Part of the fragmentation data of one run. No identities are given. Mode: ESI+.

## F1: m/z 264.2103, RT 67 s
strong (>30%): 207.057 247.069
medium (5-30%): 150.015 222.984 248.143 208.023 234.995 237.134
weak (<5%): 245.234 150.994 177.132 222.053 123.114 245.861 143.146 193.005 227.897

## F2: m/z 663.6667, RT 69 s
strong (>30%): 607.303 551.249 608.257
medium (5-30%): 552.253 495.237 609.275 553.239
weak (<5%): 496.216 497.207 647.321 607.733 616.712

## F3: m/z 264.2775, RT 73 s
strong (>30%): 207.025 247.058
medium (5-30%): 150.039 208.040 234.965
weak (<5%): 248.120 245.233 192.989 190.970 150.834 151.170 220.005 223.082 165.178 113.148 163.155 132.962 217.981

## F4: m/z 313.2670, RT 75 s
strong (>30%): 257.233 295.212 290.147 207.935 183.928 293.934 279.218 267.927 254.012 295.829 122.897 294.912 296.155
medium (5-30%): 187.099 176.022 280.321 242.928 125.147

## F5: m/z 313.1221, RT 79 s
strong (>30%): 295.112 179.084 294.085 257.179 295.861 296.991 123.148 267.929 289.140 202.866 289.741 298.178 166.022 279.076 277.068 213.928 135.897 228.076

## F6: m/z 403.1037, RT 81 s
strong (>30%): 385.024
medium (5-30%): 195.058 386.077 209.013 367.036 370.046 340.157 384.008 355.918 357.046
weak (<5%): 358.137 395.210 373.111 333.714 371.114 343.968 234.977 227.209

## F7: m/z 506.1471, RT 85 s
strong (>30%): 487.893
medium (5-30%): 469.928 488.887 489.958 470.889
weak (<5%): 486.892 493.462 487.127 460.934

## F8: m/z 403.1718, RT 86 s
strong (>30%): 385.019 195.004
medium (5-30%): 386.003 373.030 358.046 356.053 391.960 367.102 310.136 375.027 384.032 342.984 357.067 382.920
weak (<5%): 209.043 331.654 297.991 294.823

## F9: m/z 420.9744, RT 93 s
strong (>30%): 195.076 211.037
medium (5-30%): 196.001 402.996 385.045 401.061 403.965 212.014 193.012 208.994 401.878 357.107 166.947 398.893 348.048 149.021 360.014
weak (<5%): 386.110

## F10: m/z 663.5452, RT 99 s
strong (>30%): 607.288 551.222 608.304
medium (5-30%): 552.261 495.261 496.224
weak (<5%): 553.183 607.703 534.173 643.857 645.039 609.467

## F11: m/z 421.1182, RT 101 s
strong (>30%): 195.030 211.004
medium (5-30%): 196.045 403.003 386.076 402.033 384.984 367.068 374.958 193.019 212.087 167.016 209.067 404.108 410.826
weak (<5%): 404.741 303.991 238.103

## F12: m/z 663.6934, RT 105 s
strong (>30%): 607.296 551.278 608.313
medium (5-30%): 552.310 609.318 495.130 496.174
weak (<5%): 553.257 645.870 644.035 551.932 646.888 607.900 618.144 646.146 615.770 624.992

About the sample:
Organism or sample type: Fungi
Mass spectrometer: amaZon X
Preparation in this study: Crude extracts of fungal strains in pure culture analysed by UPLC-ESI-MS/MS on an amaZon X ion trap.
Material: crude extract of pure fungal culture
Method: UPLC-ESI-MS/MS, amaZon X
Setting: root endosphere isolate
Project: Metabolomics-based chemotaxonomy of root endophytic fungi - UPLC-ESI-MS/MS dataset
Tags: Endophytes, Fungi
